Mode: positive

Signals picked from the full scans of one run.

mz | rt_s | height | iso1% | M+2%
141.968 | 15 | 7.6e1 | - | -
158.973 | 25 | 7.2e1 | - | -
186.984 | 29 | 8.6e1 | - | -
141.969 | 37 | 6.7e1 | - | -
312.941 | 45 | 2.0e2 | - | -
414.902 | 45 | 1.5e2 | - | -
128.029 | 45 | 1.3e2 | - | -
540.914 | 45 | 9.7e1 | - | -
413.897 | 45 | 8.2e1 | - | -
460.879 | 45 | 8.1e1 | - | -
383.954 | 45 | 8.0e1 | - | -
110.010 | 46 | 7.5e2 | - | -
198.950 | 46 | 7.1e2 | 23 | -
182.972 | 46 | 5.0e2 | - | -
146.173 | 46 | 4.5e2 | - | -
214.930 | 46 | 4.2e2 | - | -
224.003 | 46 | 3.5e2 | - | -
442.904 | 46 | 3.4e2 | - | -
111.018 | 46 | 2.9e2 | - | -
112.014 | 46 | 2.8e2 | - | -
328.917 | 46 | 2.8e2 | - | -
125.995 | 46 | 2.7e2 | - | -
556.892 | 46 | 2.5e2 | - | -
184.973 | 46 | 2.1e2 | - | -
640.919 | 46 | 2.0e2 | - | -
183.976 | 46 | 1.8e2 | - | -
226.002 | 46 | 1.4e2 | - | -
558.892 | 46 | 1.4e2 | - | -
225.006 | 46 | 1.3e2 | - | -
344.897 | 46 | 1.3e2 | - | -
382.951 | 46 | 1.1e2 | - | -
399.931 | 46 | 1.1e2 | - | -
384.952 | 46 | 1.0e2 | - | -
686.859 | 46 | 1.0e2 | - | -
588.847 | 46 | 1.0e2 | - | -
114.997 | 46 | 9.0e1 | - | -
657.891 | 46 | 8.8e1 | - | -
474.859 | 46 | 8.0e1 | - | -
688.851 | 46 | 7.9e1 | - | -
702.840 | 46 | 7.6e1 | - | -
129.148 | 47 | 8.3e1 | - | -
130.055 | 53 | 5.1e2 | - | -
147.084 | 53 | 4.1e2 | - | -
120.072 | 53 | 8.5e1 | - | -
102.061 | 53 | 8.4e1 | - | -
184.086 | 53 | 8.3e1 | - | -
131.062 | 53 | 4.8e1 | - | -
148.068 | 54 | 5.0e2 | - | -
714.161 | 54 | 4.4e1 | - | -
249.053 | 55 | 3.6e1 | - | -
455.143 | 56 | 4.5e2 | - | -
247.059 | 57 | 2.2e2 | - | -
265.031 | 57 | 1.9e2 | - | -
264.037 | 57 | 1.8e2 | - | -
383.103 | 57 | 8.3e1 | - | -
116.075 | 58 | 4.7e2 | - | -
157.024 | 58 | 8.4e1 | - | -
115.045 | 58 | 6.7e1 | - | -
928.058 | 58 | 6.1e1 | - | -
822.119 | 58 | 3.6e1 | - | -
396.077 | 59 | 1.0e3 | - | -
931.075 | 59 | 1.7e2 | - | -
838.132 | 59 | 9.7e1 | 52 | -
146.074 | 59 | 9.0e1 | - | -
837.138 | 59 | 7.7e1 | - | -
162.087 | 59 | 7.0e1 | - | -
381.100 | 60 | 6.6e2 | - | -
130.093 | 60 | 3.6e2 | - | -
513.999 | 60 | 3.5e2 | - | -
971.038 | 60 | 1.3e2 | - | -
684.123 | 60 | 8.6e1 | - | -
955.036 | 60 | 7.5e1 | - | -
720.067 | 60 | 7.1e1 | - | -
704.069 | 60 | 5.6e1 | - | -
134.052 | 60 | 5.0e1 | - | -
665.157 | 60 | 4.4e1 | - | -
304.167 | 60 | 3.7e1 | - | -
263.030 | 61 | 8.6e2 | - | -
118.093 | 61 | 2.8e2 | - | -
451.072 | 61 | 5.9e1 | - | -
702.062 | 61 | 5.6e1 | - | -
120.075 | 61 | 3.6e1 | - | -
277.048 | 62 | 1.8e2 | - | -
718.070 | 63 | 9.7e1 | - | -
469.037 | 64 | 4.4e1 | - | -
535.092 | 64 | 3.8e1 | - | -
397.019 | 65 | 1.2e2 | - | -
336.988 | 66 | 4.2e1 | - | -
397.016 | 69 | 1.3e2 | - | -
399.012 | 69 | 5.8e1 | - | -
394.003 | 69 | 3.8e1 | - | -
324.990 | 70 | 1.8e2 | 11 | 41
277.992 | 70 | 5.8e1 | - | -
496.002 | 70 | 5.7e1 | - | -
321.985 | 70 | 4.0e1 | - | -
415.030 | 70 | 3.7e1 | - | -
231.990 | 71 | 7.4e1 | - | -
628.024 | 71 | 4.8e1 | - | -
236.968 | 72 | 3.9e1 | - | -
308.107 | 73 | 7.5e2 | - | -
101.972 | 77 | 3.6e1 | - | -
145.965 | 78 | 6.1e1 | - | -
256.098 | 78 | 4.3e1 | - | -
143.969 | 79 | 1.2e2 | - | -
141.006 | 79 | 3.5e1 | - | -
184.996 | 80 | 4.7e1 | - | -
118.093 | 82 | 2.4e2 | - | -
182.042 | 82 | 2.2e2 | - | -
718.073 | 82 | 2.0e2 | - | -
704.052 | 82 | 1.1e2 | - | -
706.049 | 82 | 7.0e1 | - | -
702.051 | 82 | 5.5e1 | - | -
462.023 | 82 | 4.5e1 | - | -
124.048 | 83 | 4.8e1 | - | -
277.046 | 84 | 9.5e1 | - | -
455.027 | 84 | 6.1e1 | - | -
129.026 | 84 | 4.7e1 | - | -
451.065 | 84 | 3.9e1 | - | -
289.997 | 85 | 5.0e1 | - | -
487.045 | 85 | 4.8e1 | - | -
133.041 | 88 | 8.0e1 | - | -
157.985 | 89 | 1.4e2 | - | -
309.114 | 90 | 4.7e2 | - | -
664.155 | 90 | 3.5e2 | - | -
310.108 | 90 | 2.6e2 | - | -
150.067 | 90 | 2.2e2 | 8 | 6
179.060 | 90 | 2.1e2 | - | -
330.138 | 90 | 1.2e2 | - | -
251.087 | 90 | 1.1e2 | - | -
168.074 | 90 | 6.6e1 | - | -
470.141 | 90 | 6.1e1 | - | -
732.090 | 91 | 9.3e1 | - | -
233.073 | 91 | 6.3e1 | - | -
748.178 | 91 | 6.2e1 | - | -
734.082 | 91 | 5.4e1 | - | -
231.114 | 91 | 4.5e1 | - | -
745.183 | 92 | 8.9e2 | 32 | 27
686.041 | 92 | 2.3e2 | 23 | 57
683.036 | 92 | 9.5e1 | 47 | 24
441.016 | 92 | 4.2e1 | - | -
139.012 | 92 | 3.9e1 | - | -
795.192 | 93 | 1.6e3 | 33 | 33
359.123 | 93 | 5.4e2 | - | -
198.056 | 93 | 3.6e2 | - | -
197.061 | 93 | 3.0e2 | - | -
928.064 | 93 | 2.0e2 | 51 | 40
935.069 | 93 | 1.5e2 | 34 | 29
715.232 | 93 | 1.4e2 | - | -
128.061 | 93 | 1.1e2 | - | -
1290.186 | 93 | 6.6e1 | - | -
851.107 | 93 | 5.4e1 | - | -
440.078 | 93 | 4.6e1 | - | -
875.150 | 94 | 5.9e2 | 29 | 31
931.076 | 94 | 5.5e2 | 36 | 72
360.118 | 94 | 3.8e2 | - | -
438.082 | 94 | 2.5e2 | - | -
146.072 | 94 | 2.1e2 | 11 | -
1368.145 | 94 | 1.7e2 | - | -
276.020 | 94 | 1.6e2 | - | -
396.082 | 94 | 1.5e2 | - | -
1370.136 | 94 | 1.4e2 | - | -
132.056 | 94 | 9.3e1 | - | -
340.109 | 94 | 5.8e1 | 23 | 17
1232.259 | 94 | 5.4e1 | - | -
1367.140 | 94 | 5.3e1 | - | -
922.074 | 94 | 3.9e1 | - | -
920.084 | 94 | 3.8e1 | - | -
476.038 | 95 | 1.0e2 | - | -
325.101 | 95 | 9.0e1 | - | -
492.013 | 95 | 5.2e1 | - | -
969.034 | 95 | 5.1e1 | 42 | 102
467.999 | 95 | 5.0e1 | - | -
702.042 | 95 | 4.6e1 | - | -
706.050 | 95 | 3.7e1 | - | -
494.005 | 96 | 4.1e2 | 21 | 60
495.000 | 96 | 9.1e1 | - | -
492.003 | 96 | 6.5e1 | - | -
414.043 | 96 | 5.1e1 | - | -
702.064 | 96 | 4.6e1 | - | -
178.049 | 96 | 3.5e1 | - | -
732.085 | 97 | 1.4e2 | 20 | -
411.032 | 97 | 1.1e2 | 21 | 31
498.000 | 97 | 5.9e1 | - | -
277.048 | 99 | 1.7e2 | - | -
130.057 | 101 | 1.8e2 | - | -
392.038 | 101 | 4.1e1 | - | -
366.118 | 102 | 8.5e1 | - | -
502.145 | 102 | 7.2e1 | - | -
301.997 | 102 | 6.5e1 | - | -
263.031 | 102 | 5.5e1 | - | -
261.074 | 102 | 5.5e1 | - | -
256.004 | 102 | 4.6e1 | - | -
231.989 | 102 | 4.6e1 | - | -
213.977 | 104 | 2.7e2 | 13 | 47
255.006 | 104 | 2.7e2 | - | -
326.988 | 104 | 1.1e2 | 17 | -
228.981 | 104 | 7.1e1 | - | -
256.991 | 105 | 1.6e2 | - | -
189.052 | 105 | 3.8e1 | - | -
143.969 | 108 | 1.7e2 | - | -
